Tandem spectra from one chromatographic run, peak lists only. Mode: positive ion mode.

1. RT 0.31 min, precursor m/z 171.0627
150.0140 100.0%
146.9616 93.9%
128.9510 72.0%
122.0190 69.0%
119.9752 66.6%
159.0132 64.8%
141.9835 59.6%
118.9673 52.6%
149.9402 48.5%
123.9456 33.6%

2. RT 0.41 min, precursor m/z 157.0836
115.9640 100.0%
133.9746 53.3%
157.0837 31.9%
74.9378 28.5%
92.9483 17.3%
56.9652 6.6%
116.9715 4.1%
110.9592 3.7%
136.0123 3.1%
69.0704 2.8%

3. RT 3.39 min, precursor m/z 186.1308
163.1147 100.0%
79.0211 55.2%
93.0366 55.0%
95.0158 33.4%
145.1041 22.4%
61.0108 19.1%
107.0522 13.3%
75.0262 12.6%
81.0004 9.9%
84.9597 6.8%

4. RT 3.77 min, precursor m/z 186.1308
163.1148 100.0%
79.0211 55.2%
93.0366 54.8%
95.0159 33.5%
61.0108 21.3%
145.1041 21.3%
75.0263 13.3%
107.0521 12.7%
81.0004 8.4%
77.0054 6.4%

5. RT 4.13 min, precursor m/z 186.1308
163.1147 100.0%
93.0366 62.8%
79.0211 60.3%
95.0158 35.1%
145.1041 23.8%
61.0108 22.8%
75.0263 15.9%
107.0522 11.1%
81.0003 8.3%
77.0055 6.7%

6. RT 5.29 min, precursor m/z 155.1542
113.9636 100.0%
131.9741 55.7%
72.9373 48.0%
90.9476 33.6%
108.9582 10.4%
57.0703 4.9%
99.0916 3.4%
155.1544 2.3%

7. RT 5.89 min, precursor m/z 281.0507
281.0502 100.0%
82.9448 69.9%
266.9994 57.1%
91.0572 55.4%
248.8674 23.7%
238.1994 23.3%

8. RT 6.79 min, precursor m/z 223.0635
223.0635 100.0%
149.0233 22.3%
207.0311 9.2%
91.0573 7.5%
209.0118 7.0%
73.0473 2.8%
159.0075 2.4%
210.0186 2.0%
104.9625 1.9%
94.0043 1.7%

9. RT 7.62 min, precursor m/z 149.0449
105.0335 100.0%
80.9479 19.7%
121.0281 18.0%
142.9340 10.2%
109.1481 7.9%
53.0393 6.1%

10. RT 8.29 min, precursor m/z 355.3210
91.0573 100.0%
285.0093 45.7%
73.0470 25.2%
303.0200 11.7%
268.9782 9.1%
93.0366 4.1%
114.0732 3.8%
79.0210 3.7%
95.0158 3.7%

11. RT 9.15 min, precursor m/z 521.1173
299.0618 100.0%
223.0632 81.6%
225.0427 60.9%
167.0551 17.6%
91.0573 13.2%
281.0499 10.0%
227.0238 8.7%
507.8835 7.2%
435.8043 6.9%
82.9342 6.7%

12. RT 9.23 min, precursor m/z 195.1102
195.1078 100.0%
136.0474 24.4%
108.0054 23.6%
110.0939 22.0%
135.0439 10.4%
73.8982 5.7%
138.8578 5.5%
86.0444 5.3%
57.0870 4.7%
51.0739 4.2%

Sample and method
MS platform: Q Exactive
Run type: blank
Method: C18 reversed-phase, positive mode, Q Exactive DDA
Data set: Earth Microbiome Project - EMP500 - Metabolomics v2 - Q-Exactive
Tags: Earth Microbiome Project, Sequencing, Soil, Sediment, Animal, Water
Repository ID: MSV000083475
